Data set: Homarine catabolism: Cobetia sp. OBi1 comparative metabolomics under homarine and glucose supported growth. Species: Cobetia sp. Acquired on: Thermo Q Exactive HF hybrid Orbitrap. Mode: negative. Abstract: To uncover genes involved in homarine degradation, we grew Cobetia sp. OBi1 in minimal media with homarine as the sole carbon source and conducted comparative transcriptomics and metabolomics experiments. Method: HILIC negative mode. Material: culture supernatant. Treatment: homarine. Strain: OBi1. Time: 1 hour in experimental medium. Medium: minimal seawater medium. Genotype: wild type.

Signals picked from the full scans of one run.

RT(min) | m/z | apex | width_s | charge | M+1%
8.94 | 135.035 | 1.1e5 | 9 | - | -
8.96 | 131.036 | 2.4e5 | 9 | - | -
8.96 | 137.986 | 8.7e4 | 21 | - | -
8.96 | 159.011 | 5.4e4 | 6 | - | -
8.98 | 173.082 | 8.7e4 | 14 | - | -
8.98 | 236.953 | 6.1e4 | 9 | - | -
8.98 | 200.997 | 5.7e4 | 16 | - | -
8.99 | 65.013 | 2.8e5 | 5 | - | -
8.99 | 68.013 | 2.1e5 | 7 | - | -
8.99 | 144.056 | 1.2e5 | 10 | - | -
8.99 | 111.019 | 7.9e4 | 14 | - | -
8.99 | 312.173 | 6.1e4 | 14 | - | -
8.99 | 258.922 | 5.1e4 | 10 | - | -
9.01 | 150.067 | 2.0e5 | 12 | - | -
9.01 | 221.024 | 9.4e4 | 16 | - | -
9.01 | 94.992 | 8.6e4 | 11 | - | -
9.01 | 149.046 | 8.5e4 | 8 | - | -
9.01 | 76.990 | 6.7e4 | 7 | - | -
9.01 | 87.019 | 6.7e4 | 7 | - | -
9.04 | 341.024 | 9.7e4 | 12 | - | -
9.04 | 212.938 | 6.2e4 | 13 | - | -
9.05 | 121.099 | 1.9e5 | 11 | - | -
9.05 | 185.082 | 5.4e4 | 12 | - | -
9.05 | 133.991 | 5.0e4 | 7 | - | -
9.08 | 134.035 | 2.1e5 | 7 | - | -
9.08 | 118.014 | 1.1e5 | 12 | - | -
9.08 | 137.035 | 9.5e4 | 15 | - | -
9.08 | 125.035 | 8.3e4 | 8 | - | -
9.10 | 61.027 | 8.1e4 | 7 | - | -
9.12 | 145.051 | 3.2e5 | 7 | - | -
9.12 | 121.051 | 2.7e5 | 7 | - | -
9.12 | 148.051 | 2.5e5 | 7 | - | -
9.12 | 120.056 | 2.5e5 | 7 | - | -
9.12 | 105.045 | 2.2e5 | 7 | - | -
9.12 | 157.051 | 2.0e5 | 13 | - | -
9.12 | 122.035 | 1.6e5 | 18 | - | -
9.12 | 147.067 | 1.3e5 | 7 | - | -
9.12 | 121.040 | 1.1e5 | 10 | - | -
9.12 | 162.067 | 1.0e5 | 13 | - | -
9.12 | 198.079 | 9.8e4 | 4 | - | -
9.12 | 234.921 | 9.1e4 | 9 | - | -
9.12 | 187.062 | 7.8e4 | 5 | - | -
9.12 | 90.009 | 5.8e4 | 6 | - | -
9.13 | 85.028 | 3.4e5 | 19 | - | -
9.13 | 177.078 | 1.1e5 | 10 | - | -
9.13 | 67.029 | 8.5e4 | 10 | - | -
9.13 | 168.050 | 7.0e4 | 6 | - | -
9.15 | 61.027 | 1.0e5 | 5 | - | -
9.15 | 165.040 | 6.8e4 | 15 | - | -
9.16 | 205.997 | 1.7e5 | 14 | - | -
9.16 | 128.034 | 7.8e4 | 15 | - | -
9.16 | 249.970 | 6.7e4 | 11 | - | -
9.18 | 200.986 | 2.2e5 | 14 | - | -
9.18 | 195.016 | 1.8e5 | 10 | - | -
9.19 | 190.014 | 1.1e5 | 14 | - | -
9.19 | 135.029 | 5.8e4 | 13 | - | -
9.21 | 61.036 | 7.1e4 | 13 | - | -
9.22 | 170.996 | 9.1e4 | 35 | - | -
9.22 | 239.140 | 8.3e4 | 18 | - | -
9.22 | 203.002 | 8.0e4 | 8 | - | -
9.26 | 61.026 | 7.9e4 | 9 | - | -
9.27 | 61.001 | 3.7e5 | 86 | - | -
9.27 | 202.001 | 1.3e5 | 12 | - | -
9.27 | 212.132 | 1.1e5 | 18 | - | -
9.29 | 63.991 | 8.4e4 | 31 | - | -
9.29 | 94.029 | 8.3e4 | 16 | - | -
9.29 | 140.965 | 6.5e4 | 6 | - | -
9.29 | 239.096 | 4.5e4 | 8 | - | -
9.30 | 120.056 | 3.3e5 | 6 | - | -
9.30 | 131.036 | 2.6e5 | 18 | - | -
9.30 | 255.009 | 2.6e5 | 13 | - | -
9.30 | 159.067 | 2.4e5 | 7 | - | -
9.30 | 130.040 | 2.2e5 | 4 | - | -
9.30 | 144.056 | 1.2e5 | 19 | - | -
9.30 | 61.027 | 7.8e4 | 11 | - | -
9.32 | 145.051 | 4.2e5 | 6 | - | -
9.32 | 92.024 | 4.2e5 | 4 | - | -
9.32 | 82.040 | 4.1e5 | 6 | - | -
9.32 | 82.029 | 3.1e5 | 9 | - | -
9.32 | 148.051 | 3.0e5 | 6 | - | -
9.32 | 68.013 | 2.8e5 | 5 | - | -
9.32 | 481.957 | 2.8e5 | 14 | - | -
9.32 | 108.019 | 2.1e5 | 15 | - | -
9.32 | 107.024 | 2.0e5 | 14 | - | -
9.32 | 65.997 | 1.8e5 | 16 | - | -
9.32 | 67.029 | 1.1e5 | 16 | - | -
9.32 | 229.029 | 1.0e5 | 25 | - | -
9.32 | 72.008 | 9.3e4 | 46 | - | -
9.32 | 129.055 | 8.7e4 | 23 | - | -
9.32 | 137.035 | 8.2e4 | 18 | - | -
9.33 | 61.998 | 2.2e5 | 214 | - | -
9.33 | 184.991 | 1.3e5 | 13 | - | -
9.33 | 146.024 | 1.3e5 | 78 | - | -
9.33 | 93.017 | 6.0e4 | 8 | - | -
9.35 | 111.936 | 9.2e4 | 11 | - | -
9.37 | 212.018 | 1.2e5 | 22 | - | -
9.37 | 404.980 | 1.1e5 | 7 | - | -
9.37 | 203.031 | 5.9e4 | 8 | - | -
9.38 | 251.995 | 1.3e5 | 15 | - | -
9.38 | 117.091 | 6.5e4 | 19 | - | -
9.40 | 130.040 | 3.7e5 | 5 | - | -
9.40 | 171.067 | 3.6e5 | 4 | - | -
9.40 | 61.115 | 2.9e5 | 17 | - | -
9.40 | 133.051 | 2.7e5 | 8 | - | -
9.40 | 118.040 | 2.5e5 | 19 | - | -
9.40 | 124.051 | 2.3e5 | 11 | - | -
9.40 | 186.078 | 2.1e5 | 14 | - | -
9.40 | 190.073 | 1.2e5 | 4 | - | -
9.40 | 198.078 | 1.2e5 | 17 | - | -
9.40 | 111.019 | 1.1e5 | 16 | - | -
9.40 | 152.035 | 1.1e5 | 30 | - | -
9.40 | 172.062 | 9.1e4 | 19 | - | -
9.40 | 163.040 | 9.1e4 | 7 | - | -
9.40 | 135.035 | 8.3e4 | 40 | - | -
9.40 | 227.148 | 8.0e4 | 4 | - | -
9.40 | 312.900 | 6.7e4 | 7 | - | -
9.41 | 207.030 | 1.7e5 | 9 | - | -
9.41 | 169.098 | 5.9e4 | 12 | - | -
9.43 | 253.087 | 1.6e5 | 142 | - | -
9.43 | 191.493 | 1.2e5 | 15 | - | -
9.43 | 382.991 | 6.9e4 | 13 | - | -
9.44 | 125.035 | 7.6e4 | 10 | - | -
9.44 | 75.993 | 6.2e4 | 11 | - | -
9.44 | 96.969 | 6.1e4 | 5 | - | -
9.46 | 72.992 | 1.4e5 | 97 | - | -
9.46 | 154.087 | 5.1e4 | 7 | - | -
9.47 | 65.013 | 3.8e5 | 7 | - | -
9.47 | 157.051 | 2.9e5 | 18 | - | -
9.47 | 147.067 | 2.0e5 | 5 | - | -
9.47 | 138.067 | 1.7e5 | 16 | - | -
9.47 | 177.078 | 1.6e5 | 19 | - | -
9.47 | 202.499 | 1.6e5 | 9 | - | -
9.47 | 108.056 | 7.9e4 | 14 | - | -
9.47 | 165.040 | 7.1e4 | 15 | - | -
9.47 | 110.043 | 6.3e4 | 9 | - | -
9.49 | 61.026 | 7.1e4 | 11 | - | -
9.49 | 168.050 | 6.7e4 | 18 | - | -
9.49 | 123.953 | 5.9e4 | 27 | - | -
9.49 | 124.046 | 4.8e4 | 5 | - | -
9.50 | 173.082 | 1.9e5 | 13 | - | -
9.50 | 97.971 | 9.3e4 | 13 | - | -
9.50 | 248.080 | 7.6e4 | 18 | - | -
9.50 | 293.892 | 6.1e4 | 8 | - | -
9.52 | 269.942 | 2.9e5 | 11 | - | -
9.52 | 413.054 | 1.1e5 | 46 | - | -
9.52 | 133.991 | 5.5e4 | 7 | - | -
9.54 | 172.007 | 8.1e4 | 24 | - | -
9.54 | 215.082 | 6.5e4 | 6 | - | -
9.55 | 347.919 | 1.7e5 | 14 | - | -
9.55 | 180.958 | 6.6e4 | 7 | - | -
9.58 | 87.019 | 1.5e5 | 17 | - | -
9.58 | 143.009 | 6.5e4 | 5 | - | -
9.60 | 179.997 | 2.5e5 | 12 | - | -
9.60 | 182.043 | 7.4e4 | 5 | - | -
9.60 | 134.972 | 5.2e4 | 10 | - | -
9.63 | 82.029 | 3.0e5 | 5 | - | -
9.63 | 142.050 | 2.8e5 | 11 | - | -
9.63 | 116.071 | 1.5e5 | 11 | - | -
9.63 | 137.035 | 1.1e5 | 9 | - | -
9.63 | 96.969 | 7.0e4 | 44 | - | -
9.64 | 61.001 | 3.6e5 | 27 | - | -
9.64 | 212.131 | 9.9e4 | 13 | - | -
9.66 | 202.997 | 1.7e5 | 12 | - | -
9.66 | 61.027 | 7.9e4 | 8 | - | -
9.66 | 136.936 | 6.0e4 | 11 | - | -
9.67 | 122.035 | 1.7e5 | 13 | - | -
9.67 | 72.008 | 9.6e4 | 52 | - | -
9.69 | 336.899 | 7.5e4 | 44 | - | -
9.70 | 61.017 | 2.4e5 | 11 | - | -
9.70 | 114.935 | 8.1e4 | 8 | - | -
9.70 | 212.238 | 7.2e4 | 6 | - | -
9.70 | 288.910 | 6.6e4 | 22 | - | -
9.72 | 144.056 | 1.5e5 | 7 | - | -
9.72 | 227.142 | 1.1e5 | 23 | - | -
9.72 | 135.044 | 7.7e4 | 12 | - | -
9.72 | 212.938 | 6.8e4 | 5 | - | -
9.72 | 123.901 | 6.6e4 | 27 | - | -
9.72 | 93.017 | 5.7e4 | 25 | - | -
9.72 | 119.061 | 5.4e4 | 11 | - | -
9.72 | 312.172 | 5.2e4 | 7 | - | -
9.75 | 223.003 | 7.9e4 | 8 | - | -
9.78 | 61.026 | 1.1e5 | 10 | - | -
9.80 | 68.013 | 4.3e5 | 5 | - | -
9.80 | 131.036 | 3.8e5 | 4 | - | -
9.80 | 82.040 | 3.4e5 | 5 | - | -
9.80 | 123.055 | 2.8e5 | 14 | - | -
9.80 | 130.040 | 2.7e5 | 7 | - | -
9.80 | 157.051 | 2.5e5 | 4 | - | -
9.80 | 65.997 | 2.2e5 | 3 | - | -
9.80 | 110.035 | 2.1e5 | 6 | - | -
9.80 | 111.055 | 2.0e5 | 4 | - | -
9.80 | 149.046 | 1.2e5 | 16 | - | -
9.80 | 67.029 | 1.2e5 | 8 | - | -
9.80 | 125.035 | 1.1e5 | 10 | - | -
9.80 | 201.077 | 1.0e5 | 37 | - | -
9.80 | 111.019 | 9.9e4 | 25 | - | -
9.80 | 143.071 | 8.4e4 | 23 | - | -
9.80 | 242.104 | 6.3e4 | 11 | - | -
9.80 | 96.008 | 6.1e4 | 11 | - | -
9.81 | 94.992 | 1.0e5 | 54 | - | -
9.81 | 111.936 | 9.8e4 | 69 | - | -
9.81 | 63.961 | 6.1e4 | 11 | - | -
9.84 | 118.050 | 8.4e4 | 6 | - | -
9.84 | 127.039 | 7.2e4 | 20 | - | -
9.84 | 124.041 | 5.3e4 | 12 | - | -
9.86 | 118.040 | 2.6e5 | 6 | - | -
9.86 | 212.132 | 1.2e5 | 24 | - | -
9.86 | 210.932 | 1.1e5 | 46 | - | -
9.86 | 117.018 | 9.8e4 | 60 | - | -
9.86 | 314.931 | 8.9e4 | 6 | - | -
9.86 | 152.035 | 6.7e4 | 12 | - | -
9.86 | 312.900 | 6.0e4 | 11 | - | -
9.89 | 301.998 | 2.1e5 | 13 | - | -
9.89 | 127.025 | 8.4e4 | 15 | - | -
9.89 | 293.892 | 5.0e4 | 21 | - | -
9.91 | 246.016 | 1.7e5 | 14 | - | -
9.91 | 379.976 | 9.7e4 | 15 | - | -
9.91 | 79.956 | 7.4e4 | 19 | - | -
9.92 | 118.050 | 1.0e5 | 12 | - | -
9.92 | 72.992 | 8.2e4 | 12 | - | -
9.94 | 130.027 | 1.3e5 | 12 | - | -
9.94 | 61.027 | 1.0e5 | 19 | - | -
9.94 | 227.202 | 9.1e4 | 22 | - | -
9.94 | 215.082 | 5.8e4 | 8 | - | -
9.95 | 114.935 | 8.2e4 | 20 | - | -
9.95 | 124.040 | 4.6e4 | 6 | - | -
9.95 | 96.008 | 4.5e4 | 7 | - | -
9.98 | 121.051 | 3.7e5 | 6 | - | -
9.98 | 163.062 | 3.5e5 | 6 | - | -
9.98 | 171.067 | 3.5e5 | 7 | - | -
9.98 | 120.056 | 3.1e5 | 6 | - | -
9.98 | 157.051 | 2.4e5 | 6 | - | -
9.98 | 133.051 | 2.3e5 | 4 | - | -
9.98 | 109.941 | 2.1e5 | 75 | - | -
9.98 | 162.067 | 1.7e5 | 5 | - | -
9.98 | 144.056 | 1.3e5 | 6 | - | -
9.98 | 198.079 | 1.1e5 | 4 | - | -
9.98 | 173.083 | 1.1e5 | 14 | - | -
9.98 | 136.942 | 8.0e4 | 22 | - | -
10.02 | 131.036 | 3.0e5 | 6 | - | -
10.02 | 186.933 | 8.8e4 | 13 | - | -
10.03 | 65.997 | 1.1e5 | 13 | - | -
10.03 | 314.931 | 7.4e4 | 8 | - | -
10.05 | 158.016 | 7.2e4 | 10 | - | -
10.06 | 136.948 | 1.3e5 | 46 | - | -
10.06 | 406.903 | 1.1e5 | 12 | - | -
10.06 | 135.035 | 6.7e4 | 6 | - | -
10.08 | 87.019 | 9.1e4 | 8 | - | -
10.08 | 283.630 | 8.3e4 | 66 | - | -
10.08 | 155.009 | 8.1e4 | 9 | - | -
10.09 | 199.007 | 9.4e4 | 18 | - | -
10.09 | 179.034 | 5.7e4 | 7 | - | -
10.09 | 134.972 | 5.1e4 | 6 | - | -
10.11 | 121.051 | 3.2e5 | 4 | - | -
10.13 | 114.004 | 2.4e5 | 8 | - | -
10.13 | 195.906 | 1.2e5 | 20 | - | -
10.13 | 212.017 | 1.1e5 | 15 | - | -
10.14 | 165.040 | 1.1e5 | 20 | - | -
10.14 | 128.034 | 7.9e4 | 22 | - | -
10.14 | 143.071 | 6.2e4 | 6 | - | -
10.16 | 311.902 | 1.1e5 | 68 | - | -
10.16 | 170.028 | 4.7e4 | 8 | - | -
10.17 | 227.140 | 1.0e5 | 23 | - | -
10.17 | 61.027 | 8.4e4 | 14 | - | -
10.17 | 277.072 | 6.9e4 | 12 | - | -
10.17 | 215.083 | 6.8e4 | 8 | - | -
10.17 | 114.935 | 6.3e4 | 10 | - | -
10.19 | 233.924 | 1.7e5 | 74 | - | -
10.19 | 198.078 | 1.1e5 | 10 | - | -
10.20 | 94.029 | 3.5e5 | 18 | - | -
10.20 | 82.040 | 3.2e5 | 5 | - | -
10.20 | 114.004 | 2.1e5 | 5 | - | -
10.20 | 111.055 | 2.0e5 | 5 | - | -
10.20 | 66.009 | 1.7e5 | 6 | - | -
10.20 | 125.035 | 1.1e5 | 17 | - | -
10.20 | 96.008 | 9.7e4 | 6 | - | -
10.22 | 217.035 | 1.7e5 | 14 | - | -
10.22 | 167.057 | 9.1e4 | 9 | - | -
10.23 | 71.013 | 9.5e4 | 19 | - | -
10.25 | 184.938 | 1.7e5 | 58 | - | -
10.28 | 207.992 | 3.4e5 | 13 | - | -
10.28 | 227.135 | 1.2e5 | 48 | - | -
10.28 | 162.960 | 7.1e4 | 7 | - | -
10.28 | 159.011 | 5.9e4 | 7 | - | -
10.30 | 197.999 | 9.7e4 | 14 | - | -
10.30 | 61.026 | 8.2e4 | 19 | - | -
10.33 | 336.328 | 1.1e5 | 34 | - | -
10.34 | 120.056 | 4.3e5 | 4 | - | -
10.34 | 150.067 | 2.8e5 | 4 | - | -
10.34 | 157.051 | 2.8e5 | 5 | - | -
10.34 | 134.035 | 2.7e5 | 10 | - | -
10.34 | 130.040 | 2.7e5 | 8 | - | -
10.34 | 118.040 | 2.7e5 | 9 | - | -
10.34 | 175.061 | 2.6e5 | 13 | - | -
10.34 | 136.051 | 2.5e5 | 16 | - | -
10.34 | 186.078 | 2.1e5 | 9 | - | -
10.34 | 172.062 | 1.2e5 | 6 | - | -
10.34 | 173.046 | 1.2e5 | 13 | - | -
10.34 | 198.078 | 9.7e4 | 8 | - | -
10.34 | 185.083 | 7.9e4 | 7 | - | -
10.34 | 61.005 | 6.4e4 | 5 | - | -
10.34 | 113.024 | 6.3e4 | 9 | - | -
10.34 | 134.072 | 5.8e4 | 7 | - | -
10.36 | 99.008 | 7.0e4 | 8 | - | -
10.36 | 312.900 | 6.9e4 | 26 | - | -
10.36 | 147.029 | 5.2e4 | 8 | - | -
10.37 | 149.046 | 9.7e4 | 7 | - | -
10.37 | 336.899 | 8.6e4 | 19 | - | -
10.37 | 173.083 | 8.3e4 | 7 | - | -
10.37 | 212.238 | 6.9e4 | 6 | - | -
10.37 | 184.063 | 6.8e4 | 12 | - | -
10.37 | 215.082 | 5.8e4 | 5 | - | -
10.39 | 212.938 | 8.3e4 | 44 | - | -
10.41 | 258.922 | 7.2e4 | 8 | - | -
10.41 | 96.008 | 7.1e4 | 10 | - | -
10.42 | 65.013 | 3.5e5 | 21 | - | -
10.42 | 111.019 | 9.9e4 | 17 | - | -
10.42 | 67.029 | 9.9e4 | 9 | - | -
10.44 | 139.937 | 1.8e5 | 74 | - | -
10.44 | 123.901 | 7.9e4 | 15 | - | -
10.48 | 257.013 | 3.7e5 | 17 | - | -
10.48 | 72.992 | 8.0e4 | 23 | - | -
10.48 | 242.997 | 7.8e4 | 9 | - | -
10.48 | 134.972 | 5.9e4 | 15 | - | -
10.50 | 128.002 | 8.2e4 | 10 | - | -
10.50 | 143.071 | 6.6e4 | 10 | - | -
10.52 | 227.202 | 6.6e4 | 8 | - | -
10.55 | 138.941 | 7.8e4 | 23 | - | -
10.55 | 114.935 | 6.9e4 | 6 | - | -
10.55 | 167.057 | 6.9e4 | 8 | - | -
10.56 | 249.970 | 7.6e4 | 7 | - | -
10.56 | 252.931 | 6.4e4 | 9 | - | -
10.58 | 258.922 | 7.3e4 | 10 | - | -
10.61 | 473.283 | 9.2e4 | 11 | - | -
10.61 | 135.035 | 5.9e4 | 8 | - | -
10.61 | 183.008 | 5.6e4 | 8 | - | -
10.62 | 283.630 | 9.0e4 | 42 | - | -
10.62 | 87.019 | 8.9e4 | 46 | - | -
10.62 | 248.080 | 7.9e4 | 15 | - | -
10.62 | 93.018 | 7.4e4 | 5 | - | -
10.64 | 61.001 | 3.9e5 | 106 | - | -
10.64 | 194.940 | 2.3e5 | 94 | - | -
10.64 | 272.884 | 1.4e5 | 17 | - | -
10.64 | 212.132 | 1.4e5 | 13 | - | -
10.64 | 96.056 | 1.3e5 | 6 | - | -
10.65 | 61.027 | 1.1e5 | 15 | - | -
10.65 | 61.036 | 9.6e4 | 8 | - | -
10.65 | 128.034 | 9.1e4 | 34 | - | -
10.65 | 72.008 | 9.1e4 | 16 | - | -
10.67 | 61.001 | 2.9e5 | 7 | - | -
10.67 | 187.062 | 2.1e5 | 7 | - | -
10.67 | 212.018 | 1.2e5 | 16 | - | -
10.69 | 413.054 | 9.0e4 | 10 | - | -
10.69 | 249.970 | 8.7e4 | 25 | - | -
10.69 | 96.008 | 7.7e4 | 15 | - | -
10.70 | 150.067 | 4.3e5 | 5 | - | -
10.70 | 133.051 | 4.3e5 | 6 | - | -
10.70 | 134.035 | 4.2e5 | 7 | - | -
10.70 | 186.078 | 3.7e5 | 7 | - | -
10.70 | 61.115 | 3.5e5 | 16 | - | -
10.70 | 149.046 | 3.3e5 | 5 | - | -
10.70 | 81.045 | 3.2e5 | 9 | - | -
10.70 | 162.067 | 3.2e5 | 10 | - | -
10.70 | 175.062 | 3.1e5 | 6 | - | -
10.70 | 147.067 | 3.1e5 | 14 | - | -
10.70 | 107.024 | 3.0e5 | 6 | - | -
10.70 | 124.051 | 2.8e5 | 6 | - | -
10.70 | 144.056 | 2.8e5 | 10 | - | -
10.70 | 177.078 | 2.7e5 | 6 | - | -
10.70 | 97.040 | 2.6e5 | 6 | - | -
10.70 | 95.024 | 2.4e5 | 10 | - | -
10.70 | 138.066 | 2.3e5 | 7 | - | -
10.70 | 121.040 | 2.2e5 | 6 | - | -
10.70 | 173.083 | 2.1e5 | 6 | - | -
10.70 | 172.062 | 2.1e5 | 9 | - | -
10.70 | 189.078 | 2.1e5 | 12 | - | -
10.70 | 108.019 | 2.0e5 | 12 | - | -
10.70 | 184.063 | 1.5e5 | 9 | - | -
10.70 | 125.035 | 1.4e5 | 17 | - | -
10.70 | 210.079 | 1.3e5 | 9 | - | -
10.70 | 200.094 | 1.2e5 | 10 | - | -
10.70 | 161.083 | 1.1e5 | 10 | - | -
10.70 | 166.062 | 1.1e5 | 9 | - | -
10.70 | 135.067 | 1.1e5 | 9 | - | -
10.70 | 108.056 | 1.0e5 | 7 | - | -
10.70 | 120.019 | 9.5e4 | 7 | - | -
10.70 | 165.040 | 8.0e4 | 9 | - | -
10.70 | 82.960 | 6.3e4 | 7 | - | -
10.72 | 370.870 | 7.7e4 | 7 | - | -
10.73 | 91.058 | 4.2e5 | 14 | - | -
10.73 | 210.059 | 3.1e5 | 23 | - | -
10.73 | 111.055 | 2.1e5 | 6 | - | -
10.73 | 65.997 | 1.6e5 | 12 | - | -
10.73 | 117.091 | 9.4e4 | 47 | - | -
10.73 | 136.942 | 6.5e4 | 11 | - | -
10.76 | 141.000 | 3.3e5 | 161 | - | -
10.78 | 203.997 | 1.1e5 | 12 | - | -
10.78 | 123.940 | 5.7e4 | 7 | - | -
10.79 | 65.013 | 3.9e5 | 9 | - | -
10.79 | 68.013 | 3.5e5 | 9 | - | -
